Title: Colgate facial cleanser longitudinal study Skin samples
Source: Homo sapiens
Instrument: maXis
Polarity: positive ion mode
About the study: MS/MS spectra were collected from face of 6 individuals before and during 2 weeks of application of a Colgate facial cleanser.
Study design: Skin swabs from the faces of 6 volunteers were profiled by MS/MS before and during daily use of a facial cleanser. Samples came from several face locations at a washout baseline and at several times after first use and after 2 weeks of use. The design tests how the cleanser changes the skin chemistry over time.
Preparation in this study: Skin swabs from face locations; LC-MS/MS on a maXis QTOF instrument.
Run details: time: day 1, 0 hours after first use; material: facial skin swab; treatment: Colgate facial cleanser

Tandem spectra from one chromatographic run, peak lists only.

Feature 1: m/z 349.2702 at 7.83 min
349.267 <999>; 347.346 <41>; 347.295 <24>; 347.256 <66>; 347.173 <35>; 333.317 <28>; 305.297 <23>; 305.210 <13>; 274.113 <37>; 251.130 <37>; 215.119 <38>; 165.048 <27>; 111.042 <35>

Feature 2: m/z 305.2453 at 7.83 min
305.242 <999>; 289.187 <141>; 226.967 <197>; 191.176 <156>; 171.118 <130>; 95.076 <212>

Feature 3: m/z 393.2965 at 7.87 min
393.293 <999>; 391.258 <29>; 391.240 <24>; 391.190 <28>; 377.293 <51>; 374.305 <24>; 360.001 <11>; 356.778 <21>; 355.295 <27>; 317.244 <22>; 311.274 <26>; 293.826 <11>; 237.105 <27>; 235.109 <45>; 227.127 <27>; 215.173 <32>; 209.127 <36>; 202.163 <33>; 187.140 <44>; 175.145 <26>; 167.029 <29>

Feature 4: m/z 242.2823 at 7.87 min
242.281 <999>; 225.110 <60>; 215.195 <104>; 183.114 <20>; 181.073 <55>

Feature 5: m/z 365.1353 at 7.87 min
365.131 <999>; 363.256 <67>; 363.215 <197>; 363.174 <46>; 335.280 <46>; 275.188 <84>; 264.084 <38>; 251.116 <80>; 244.102 <66>; 235.176 <81>; 193.141 <76>; 193.081 <44>; 185.149 <72>; 150.027 <55>; 143.107 <98>; 129.090 <65>; 99.085 <92>

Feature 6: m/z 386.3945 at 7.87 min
386.398 <999>; 384.413 <100>; 384.350 <50>; 384.285 <50>; 384.195 <111>; 369.389 <111>; 368.387 <357>; 350.399 <113>; 350.372 <86>; 338.338 <86>; 327.263 <117>; 324.365 <184>; 311.303 <100>; 293.283 <180>; 289.179 <88>; 287.116 <125>; 282.311 <90>; 237.175 <90>; 206.079 <150>; 183.135 <157>; 181.078 <79>; 180.179 <36>; 179.062 <100>; 171.161 <77>; 126.096 <63>

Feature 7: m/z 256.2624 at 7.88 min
256.266 <999>; 238.267 <7>; 237.221 <14>; 224.214 <9>; 223.202 <27>; 210.190 <5>; 209.187 <39>; 206.209 <6>; 205.202 <24>; 191.182 <16>; 172.074 <6>; 157.125 <10>; 149.125 <6>; 125.137 <9>; 123.121 <10>; 121.100 <7>; 111.109 <9>; 97.098 <12>; 95.084 <12>; 84.081 <10>

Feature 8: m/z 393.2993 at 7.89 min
393.303 <999>; 391.291 <215>; 391.118 <116>; 359.294 <89>; 350.314 <85>; 311.269 <104>; 281.234 <69>; 257.228 <118>; 255.217 <160>; 229.204 <144>; 217.187 <93>; 215.179 <104>; 189.167 <102>; 149.022 <104>; 148.118 <128>; 147.075 <89>; 80.949 <85>

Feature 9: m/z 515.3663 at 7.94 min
513.357 <999>; 497.400 <348>; 437.311 <271>; 396.331 <264>; 395.370 <502>; 393.359 <290>; 338.276 <258>; 291.183 <354>; 267.158 <380>; 260.161 <238>; 249.172 <374>; 239.190 <296>; 236.170 <548>; 233.153 <477>; 231.165 <271>; 192.181 <341>; 191.181 <445>; 188.147 <309>; 183.058 <290>; 177.093 <393>; 162.132 <335>; 160.123 <374>; 151.074 <322>; 147.100 <399>; 135.121 <593>; 123.119 <238>; 111.120 <354>; 110.104 <490>

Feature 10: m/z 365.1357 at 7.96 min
365.132 <999>; 363.322 <157>; 363.278 <117>; 363.258 <102>; 348.236 <115>; 347.157 <88>; 333.830 <49>; 327.256 <57>; 323.243 <71>; 307.173 <64>; 305.269 <166>; 305.177 <141>; 265.106 <84>; 253.144 <49>; 246.144 <93>; 223.114 <97>; 193.085 <168>; 185.121 <60>; 173.132 <117>; 159.108 <86>; 119.082 <186>; 109.113 <124>

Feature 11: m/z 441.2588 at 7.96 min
441.255 <999>; 439.345 <463>; 439.288 <97>; 439.241 <144>; 439.179 <124>; 423.341 <270>; 398.289 <66>; 394.015 <93>; 393.106 <97>; 383.206 <102>; 379.215 <83>; 353.235 <117>; 298.254 <90>; 269.208 <112>; 265.290 <100>; 253.229 <124>; 252.097 <83>; 219.193 <127>; 211.082 <141>; 205.196 <122>; 191.176 <229>; 185.137 <156>; 177.160 <100>; 157.088 <158>; 125.054 <156>; 95.048 <166>

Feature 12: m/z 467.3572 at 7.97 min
467.352 <999>; 465.347 <247>; 465.321 <270>; 450.346 <296>; 449.335 <206>; 408.309 <206>; 368.335 <258>; 311.303 <206>; 279.118 <191>; 269.229 <198>; 255.171 <210>; 254.057 <232>; 253.189 <213>; 241.218 <210>; 233.194 <251>; 207.168 <270>; 201.161 <408>; 187.147 <554>; 185.131 <187>; 177.163 <240>; 175.147 <355>; 175.076 <191>; 173.090 <198>; 161.123 <367>; 119.083 <277>; 111.077 <270>; 109.103 <206>; 95.084 <385>

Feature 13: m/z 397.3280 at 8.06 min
397.326 <999>; 395.336 <41>; 395.317 <33>; 395.202 <23>; 395.164 <39>; 379.318 <124>; 354.194 <55>; 340.318 <58>; 325.201 <33>; 296.292 <192>; 295.189 <60>; 271.141 <54>; 255.231 <22>; 251.118 <25>; 249.191 <19>; 235.233 <40>; 219.209 <61>; 187.022 <32>; 181.076 <37>; 177.100 <62>; 175.011 <32>; 151.074 <50>; 123.114 <61>; 110.067 <65>; 95.083 <73>; 95.046 <100>; 91.049 <58>

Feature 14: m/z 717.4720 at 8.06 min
717.475 <999>; 715.502 <27>; 715.444 <28>; 660.477 <36>; 659.469 <87>; 571.287 <18>; 526.280 <18>; 474.352 <21>; 451.216 <26>; 419.361 <22>; 419.249 <19>; 418.235 <17>; 407.197 <19>; 403.259 <17>; 401.344 <15>; 400.286 <16>; 391.243 <20>; 359.342 <21>; 359.180 <16>; 351.235 <16>; 345.263 <23>; 335.172 <18>; 249.110 <20>; 244.119 <16>; 195.118 <16>; 125.097 <32>; 125.069 <27>; 121.061 <16>

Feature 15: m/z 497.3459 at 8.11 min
497.340 <999>; 495.579 <12>; 495.351 <42>; 481.340 <13>; 465.345 <13>; 462.450 <12>; 460.415 <12>; 440.331 <17>; 419.236 <13>; 414.320 <13>; 399.290 <14>; 350.289 <13>; 323.257 <12>; 308.157 <13>; 289.086 <12>; 280.278 <22>; 258.211 <17>; 257.155 <14>; 251.172 <20>; 249.148 <13>; 233.177 <17>; 221.134 <26>; 199.133 <12>; 199.088 <13>; 177.076 <19>; 173.109 <13>; 121.058 <19>; 93.067 <21>

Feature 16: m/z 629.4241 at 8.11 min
629.421 <999>; 627.460 <24>; 626.435 <14>; 609.408 <17>; 573.352 <15>; 572.405 <23>; 571.412 <105>; 564.292 <14>; 467.342 <15>; 455.280 <17>; 437.346 <14>; 424.352 <14>; 378.156 <16>; 364.162 <35>; 363.160 <70>; 346.158 <17>; 337.166 <19>; 319.214 <16>; 305.145 <37>; 301.139 <14>; 219.204 <21>; 217.135 <16>; 177.104 <14>; 173.128 <17>; 163.105 <14>; 159.113 <20>; 137.119 <14>; 111.075 <14>

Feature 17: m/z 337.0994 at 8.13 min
337.099 <999>; 335.293 <318>; 335.194 <33>; 321.314 <32>; 319.280 <63>; 317.282 <47>; 299.268 <33>; 253.210 <51>; 239.186 <37>; 235.201 <39>; 219.171 <31>; 209.149 <62>; 207.174 <56>; 203.175 <41>; 195.131 <47>; 193.190 <58>; 183.169 <41>; 179.142 <52>; 165.118 <45>; 159.121 <46>; 149.132 <73>; 138.131 <43>; 125.130 <55>; 122.103 <55>; 109.099 <77>; 107.079 <59>; 97.101 <52>; 95.084 <81>

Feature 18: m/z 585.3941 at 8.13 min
585.391 <999>; 583.508 <22>; 569.488 <25>; 568.493 <61>; 528.397 <17>; 527.388 <47>; 507.442 <25>; 507.404 <27>; 483.350 <22>; 474.285 <21>; 464.331 <24>; 409.335 <22>; 369.350 <26>; 330.267 <33>; 329.149 <30>; 319.133 <111>; 301.118 <40>; 298.267 <19>; 283.256 <18>; 280.261 <45>; 247.079 <25>; 227.180 <28>; 192.106 <28>; 191.094 <18>; 121.098 <24>; 111.082 <22>; 109.096 <19>; 81.083 <21>

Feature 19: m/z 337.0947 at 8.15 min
335.288 <999>; 335.221 <186>; 335.197 <166>; 335.176 <122>; 333.660 <55>; 317.301 <103>; 275.274 <83>; 265.114 <209>; 221.202 <166>; 203.168 <245>; 201.158 <213>; 193.200 <245>; 157.114 <225>; 138.129 <134>; 135.079 <201>; 115.073 <201>; 110.099 <201>; 109.096 <182>; 101.057 <762>; 95.086 <474>

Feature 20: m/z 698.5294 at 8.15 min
698.527 <479>; 696.430 <41>; 688.746 <25>; 637.473 <30>; 617.503 <36>; 601.467 <36>; 419.237 <33>; 401.242 <34>; 377.222 <43>; 355.318 <49>; 347.218 <26>; 337.085 <38>; 331.168 <34>; 313.294 <42>; 312.304 <150>; 312.287 <155>; 311.285 <999>; 309.262 <24>; 291.203 <29>; 231.127 <26>; 221.140 <42>; 199.126 <30>; 183.098 <25>; 177.113 <61>; 175.127 <30>; 133.084 <66>; 89.059 <26>; 87.036 <25>

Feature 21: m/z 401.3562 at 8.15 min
399.355 <743>; 399.174 <327>; 383.341 <314>; 381.337 <295>; 365.311 <736>; 307.296 <288>; 299.269 <384>; 297.290 <410>; 296.290 <999>; 292.281 <404>; 275.199 <468>; 271.209 <730>; 254.194 <346>; 253.187 <506>; 251.115 <340>; 215.134 <461>; 199.147 <442>; 197.125 <340>; 193.193 <301>; 177.159 <308>; 165.117 <340>; 161.131 <352>; 161.088 <282>; 159.115 <839>; 131.072 <512>; 127.146 <410>; 121.093 <365>; 97.060 <673>

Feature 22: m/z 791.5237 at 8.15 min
791.517 <999>; 789.522 <916>; 789.440 <197>; 787.506 <148>; 758.599 <131>; 708.404 <194>; 564.408 <185>; 530.386 <143>; 505.361 <188>; 498.318 <148>; 479.251 <126>; 477.340 <177>; 468.335 <166>; 467.346 <146>; 463.318 <211>; 410.379 <143>; 392.030 <205>; 376.227 <228>; 363.128 <157>; 322.137 <237>; 279.141 <154>; 255.180 <126>; 238.119 <183>; 161.095 <137>; 160.080 <183>; 159.113 <137>; 115.066 <140>; 97.096 <126>

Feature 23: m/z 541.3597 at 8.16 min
539.575 <937>; 539.512 <437>; 539.388 <645>; 539.360 <874>; 538.537 <905>; 538.439 <489>; 538.345 <552>; 427.296 <489>; 391.276 <552>; 366.379 <531>; 323.231 <458>; 311.301 <531>; 283.265 <604>; 283.172 <635>; 282.285 <479>; 281.290 <562>; 275.113 <479>; 262.186 <541>; 256.129 <531>; 245.149 <624>; 239.143 <552>; 237.217 <447>; 224.927 <739>; 201.172 <531>; 201.079 <520>; 191.114 <999>; 181.119 <562>; 137.088 <666>

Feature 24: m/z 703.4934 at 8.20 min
703.488 <999>; 701.501 <88>; 700.996 <37>; 699.955 <53>; 652.393 <31>; 643.447 <30>; 596.432 <30>; 579.975 <43>; 447.196 <50>; 431.309 <42>; 403.163 <30>; 386.254 <30>; 383.202 <29>; 383.159 <31>; 382.219 <34>; 342.298 <33>; 331.179 <33>; 321.171 <30>; 305.169 <37>; 281.246 <30>; 265.055 <33>; 221.146 <39>; 202.084 <34>; 184.070 <39>; 176.114 <38>; 145.069 <30>; 99.038 <43>; 89.060 <39>

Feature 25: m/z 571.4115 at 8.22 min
571.414 <999>; 569.431 <36>; 569.295 <23>; 568.381 <24>; 550.613 <22>; 528.371 <24>; 512.327 <22>; 444.294 <20>; 369.341 <27>; 339.328 <21>; 287.156 <35>; 287.133 <21>; 285.287 <24>; 272.154 <24>; 267.265 <49>; 266.247 <24>; 257.057 <26>; 255.121 <24>; 243.207 <42>; 231.125 <21>; 195.100 <31>; 186.157 <22>; 175.149 <38>; 135.096 <19>; 133.084 <23>; 126.056 <19>; 97.067 <24>; 95.082 <20>

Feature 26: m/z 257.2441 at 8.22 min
240.197 <382>; 239.127 <417>; 229.208 <999>; 172.136 <539>

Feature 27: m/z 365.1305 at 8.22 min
365.128 <999>; 363.306 <64>; 363.271 <128>; 363.090 <53>; 347.128 <83>; 323.143 <74>; 307.266 <105>; 305.254 <59>; 303.291 <68>; 301.167 <32>; 284.120 <32>; 195.096 <73>; 185.099 <46>; 149.019 <58>; 137.107 <76>; 87.046 <112>

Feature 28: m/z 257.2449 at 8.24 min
257.243 <999>; 229.207 <179>; 178.075 <200>

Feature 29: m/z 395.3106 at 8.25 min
393.341 <340>; 393.148 <556>; 379.340 <422>; 360.265 <464>; 353.286 <350>; 337.278 <659>; 296.147 <464>; 293.296 <371>; 291.290 <535>; 283.234 <227>; 280.162 <494>; 256.169 <494>; 249.181 <772>; 183.107 <278>; 171.117 <535>; 161.116 <742>; 149.130 <371>; 146.980 <999>

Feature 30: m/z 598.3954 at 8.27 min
596.409 <820>; 595.912 <560>; 595.476 <641>; 595.382 <446>; 595.250 <286>; 587.911 <328>; 587.386 <557>; 580.464 <278>; 538.437 <267>; 529.342 <274>; 529.306 <404>; 386.254 <294>; 341.341 <274>; 333.208 <278>; 243.165 <602>; 221.139 <999>; 217.106 <267>; 187.140 <278>; 177.117 <618>; 177.100 <652>; 168.112 <267>; 133.087 <454>; 117.096 <377>; 111.121 <439>; 99.113 <419>; 90.054 <267>; 89.062 <389>; 89.051 <267>

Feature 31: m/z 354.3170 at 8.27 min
354.313 <999>; 352.221 <156>; 337.273 <173>; 332.299 <353>; 332.164 <316>; 331.300 <703>; 329.050 <197>; 327.292 <676>; 312.341 <190>; 311.307 <313>; 295.170 <194>; 294.290 <231>; 285.266 <133>; 277.285 <177>; 249.217 <126>; 245.217 <173>; 235.167 <156>; 230.141 <221>; 220.210 <241>; 211.252 <207>; 185.146 <150>; 182.158 <146>; 179.175 <129>; 139.111 <231>; 123.077 <143>; 113.078 <160>; 110.100 <224>; 95.014 <214>

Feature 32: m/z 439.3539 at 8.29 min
437.362 <999>; 437.130 <618>; 423.393 <741>; 380.188 <438>; 359.170 <483>; 337.314 <505>; 337.276 <494>; 298.279 <460>; 297.074 <797>; 287.231 <708>; 285.229 <584>; 282.240 <460>; 275.239 <999>; 269.221 <517>; 255.201 <494>; 233.205 <774>; 233.157 <595>; 217.137 <651>; 215.178 <517>; 205.137 <427>; 203.186 <719>; 201.092 <730>; 189.155 <561>; 175.149 <595>; 170.091 <809>; 151.108 <786>; 109.104 <774>; 97.092 <663>

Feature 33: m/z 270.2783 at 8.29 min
270.282 <999>; 229.213 <150>; 186.182 <142>; 163.144 <136>

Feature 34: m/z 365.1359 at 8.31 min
363.252 <210>; 363.199 <500>; 333.327 <670>; 291.166 <565>; 262.216 <723>; 247.138 <631>; 243.150 <605>; 211.194 <841>; 175.124 <552>; 171.136 <868>; 163.072 <775>; 149.061 <697>; 121.113 <683>; 111.108 <683>; 95.089 <999>

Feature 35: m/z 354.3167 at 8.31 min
354.317 <949>; 352.351 <165>; 352.220 <148>; 350.320 <110>; 337.242 <170>; 332.329 <217>; 332.294 <172>; 331.303 <999>; 319.344 <158>; 314.280 <182>; 313.286 <421>; 299.262 <105>; 293.282 <194>; 276.294 <131>; 275.269 <155>; 230.136 <153>; 212.197 <120>; 211.195 <108>; 183.154 <124>; 177.169 <139>; 163.145 <108>; 162.047 <194>; 130.079 <225>; 129.072 <165>; 124.085 <136>; 113.076 <112>; 97.106 <134>; 77.001 <115>

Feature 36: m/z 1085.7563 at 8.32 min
1085.748 <999>; 1083.679 <33>; 1082.797 <19>; 1082.711 <13>; 1081.801 <22>; 1080.790 <23>; 1065.769 <12>; 900.577 <10>; 788.499 <18>; 714.424 <11>; 683.433 <12>; 673.437 <10>; 658.471 <12>; 630.416 <13>; 619.459 <10>; 613.415 <10>; 609.454 <10>; 589.417 <13>; 575.389 <12>; 532.310 <16>; 455.240 <10>; 442.221 <13>; 386.363 <11>; 321.162 <12>; 309.185 <17>; 303.187 <15>; 175.122 <19>; 133.086 <23>

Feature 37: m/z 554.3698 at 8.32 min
554.370 <999>; 552.407 <52>; 551.373 <86>; 543.361 <45>; 538.473 <56>; 535.398 <41>; 371.077 <41>; 336.262 <41>; 327.202 <67>; 325.158 <49>; 301.130 <43>; 298.166 <76>; 254.102 <53>; 251.124 <72>; 243.123 <49>; 233.117 <47>; 225.157 <46>; 224.097 <41>; 201.128 <41>; 199.094 <93>; 197.111 <54>; 189.109 <45>; 177.109 <115>; 175.092 <47>; 141.166 <50>; 133.081 <79>; 109.101 <67>; 97.099 <93>

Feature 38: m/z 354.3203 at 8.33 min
354.324 <611>; 352.219 <148>; 349.322 <142>; 335.145 <142>; 333.313 <82>; 332.339 <89>; 332.299 <124>; 331.302 <999>; 327.317 <122>; 327.294 <122>; 317.310 <113>; 314.328 <86>; 313.294 <168>; 312.332 <77>; 311.297 <104>; 293.286 <213>; 293.130 <120>; 255.130 <77>; 251.275 <117>; 224.190 <120>; 197.094 <84>; 178.115 <100>; 166.133 <104>; 153.137 <184>; 114.065 <113>; 99.066 <213>; 97.068 <117>; 89.043 <354>

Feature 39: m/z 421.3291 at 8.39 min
421.329 <999>; 419.306 <195>; 419.237 <225>; 407.369 <221>; 406.345 <339>; 365.340 <163>; 361.283 <140>; 339.339 <117>; 310.263 <176>; 307.094 <150>; 293.157 <107>; 287.221 <140>; 284.184 <127>; 251.161 <143>; 241.190 <185>; 237.050 <65>; 236.124 <160>; 235.109 <182>; 217.192 <267>; 213.159 <218>; 191.175 <156>; 191.140 <127>; 177.161 <160>; 139.076 <156>; 135.115 <179>; 124.083 <218>; 109.062 <156>; 96.092 <179>

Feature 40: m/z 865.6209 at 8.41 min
865.618 <999>; 863.515 <29>; 861.636 <22>; 846.692 <22>; 801.554 <20>; 637.474 <21>; 550.382 <22>; 532.471 <21>; 512.385 <20>; 495.316 <21>; 492.361 <30>; 478.399 <21>; 477.382 <52>; 477.345 <91>; 471.298 <31>; 470.329 <24>; 469.310 <44>; 395.144 <25>; 381.251 <23>; 323.176 <21>; 309.980 <22>; 309.288 <22>; 307.215 <23>; 180.150 <23>; 159.069 <22>; 153.087 <22>; 96.078 <24>; 95.050 <25>

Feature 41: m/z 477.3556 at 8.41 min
477.354 <999>; 475.418 <84>; 475.338 <96>; 459.285 <54>; 443.387 <75>; 443.309 <53>; 439.719 <21>; 421.252 <41>; 368.141 <18>; 355.261 <45>; 345.272 <48>; 312.310 <74>; 279.047 <72>; 250.178 <67>; 229.190 <64>; 229.160 <51>; 224.130 <39>; 177.090 <56>; 169.196 <52>; 107.082 <42>; 99.083 <98>

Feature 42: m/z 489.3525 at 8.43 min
489.350 <999>; 487.382 <74>; 487.336 <101>; 486.263 <50>; 474.306 <47>; 473.312 <161>; 436.374 <55>; 417.261 <95>; 361.191 <123>; 305.129 <44>; 280.262 <65>; 251.137 <83>; 249.183 <82>; 249.067 <86>; 236.127 <53>; 235.244 <22>; 235.129 <195>; 234.106 <50>; 233.114 <395>; 232.215 <42>; 231.135 <44>; 214.154 <75>; 207.101 <55>; 203.100 <96>; 195.138 <67>; 179.062 <18>

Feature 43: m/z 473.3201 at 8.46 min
473.327 <919>; 471.325 <268>; 470.252 <76>; 453.369 <124>; 418.259 <203>; 417.252 <547>; 363.190 <78>; 362.193 <259>; 361.271 <87>; 361.201 <999>; 361.122 <84>; 329.200 <82>; 307.270 <84>; 306.141 <149>; 305.133 <691>; 259.152 <103>; 249.074 <856>; 235.192 <84>; 215.102 <135>; 201.113 <87>; 173.028 <70>; 161.128 <105>; 141.082 <95>; 125.089 <98>; 121.103 <117>; 109.098 <197>; 99.042 <87>; 93.067 <114>

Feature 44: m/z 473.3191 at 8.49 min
471.322 <365>; 454.375 <46>; 438.344 <32>; 434.300 <65>; 419.248 <42>; 418.248 <194>; 417.253 <613>; 362.229 <64>; 362.195 <117>; 361.193 <999>; 337.324 <71>; 327.195 <101>; 309.225 <53>; 305.127 <455>; 295.301 <74>; 291.274 <39>; 277.132 <75>; 251.076 <87>; 250.070 <118>; 249.064 <566>; 215.107 <22>; 195.127 <119>; 173.088 <69>; 161.135 <22>; 141.095 <118>; 133.111 <53>; 127.086 <100>; 95.042 <32>

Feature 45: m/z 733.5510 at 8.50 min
733.550 <999>; 731.539 <36>; 731.391 <39>; 425.252 <52>; 393.368 <29>; 391.265 <34>; 368.280 <30>; 361.172 <30>; 331.231 <34>; 309.229 <28>; 305.114 <35>; 294.169 <29>; 283.146 <29>; 279.136 <35>; 270.198 <29>; 264.276 <28>; 264.249 <32>; 263.132 <28>; 251.117 <31>; 242.285 <30>; 235.102 <33>; 179.112 <34>; 175.134 <38>; 151.156 <29>; 143.108 <51>; 133.104 <39>; 118.090 <28>; 117.091 <67>

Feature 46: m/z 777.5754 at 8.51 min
775.541 <920>; 774.666 <384>; 773.568 <500>; 757.583 <414>; 736.048 <999>; 694.053 <402>; 694.000 <695>; 617.465 <378>; 521.332 <335>; 467.212 <353>; 417.193 <372>; 405.322 <366>; 379.187 <329>; 341.145 <481>; 335.205 <432>; 297.168 <427>; 295.151 <402>; 293.161 <329>; 291.189 <402>; 280.266 <347>; 275.162 <353>; 253.196 <402>; 233.174 <329>; 211.140 <414>; 210.128 <372>; 184.073 <366>; 164.116 <457>; 151.075 <518>

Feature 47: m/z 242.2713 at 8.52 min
223.210 <999>; 186.116 <557>

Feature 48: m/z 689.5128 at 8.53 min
689.509 <999>; 687.638 <34>; 687.519 <112>; 687.483 <73>; 687.433 <105>; 645.468 <53>; 573.485 <34>; 474.274 <37>; 453.331 <41>; 435.333 <37>; 433.230 <35>; 419.210 <47>; 414.260 <53>; 411.357 <34>; 387.263 <55>; 325.137 <35>; 325.112 <47>; 313.218 <50>; 305.194 <40>; 268.110 <37>; 264.280 <45>; 203.122 <47>; 197.114 <38>; 195.146 <40>; 171.142 <66>; 157.150 <40>; 145.091 <52>; 87.032 <36>

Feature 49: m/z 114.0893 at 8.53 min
114.092 <999>; 113.073 <161>

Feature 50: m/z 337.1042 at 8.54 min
337.100 <999>; 335.264 <15>; 335.221 <29>; 335.176 <14>; 321.318 <75>; 304.326 <21>; 296.139 <13>; 282.329 <24>; 281.129 <18>; 261.110 <21>; 248.236 <13>; 237.942 <5>; 221.243 <14>; 203.160 <24>; 203.113 <20>; 195.121 <23>; 177.077 <21>; 142.116 <6>; 128.111 <28>; 123.119 <23>; 111.122 <24>; 97.097 <18>; 83.084 <36>

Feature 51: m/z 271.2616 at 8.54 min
269.761 <173>; 261.231 <348>; 255.190 <229>; 245.224 <173>; 244.230 <561>; 243.233 <999>; 213.115 <126>; 202.119 <116>; 199.813 <173>; 159.105 <173>; 139.102 <109>; 126.093 <136>; 115.126 <182>; 111.129 <159>; 95.077 <202>; 95.044 <173>; 89.058 <272>
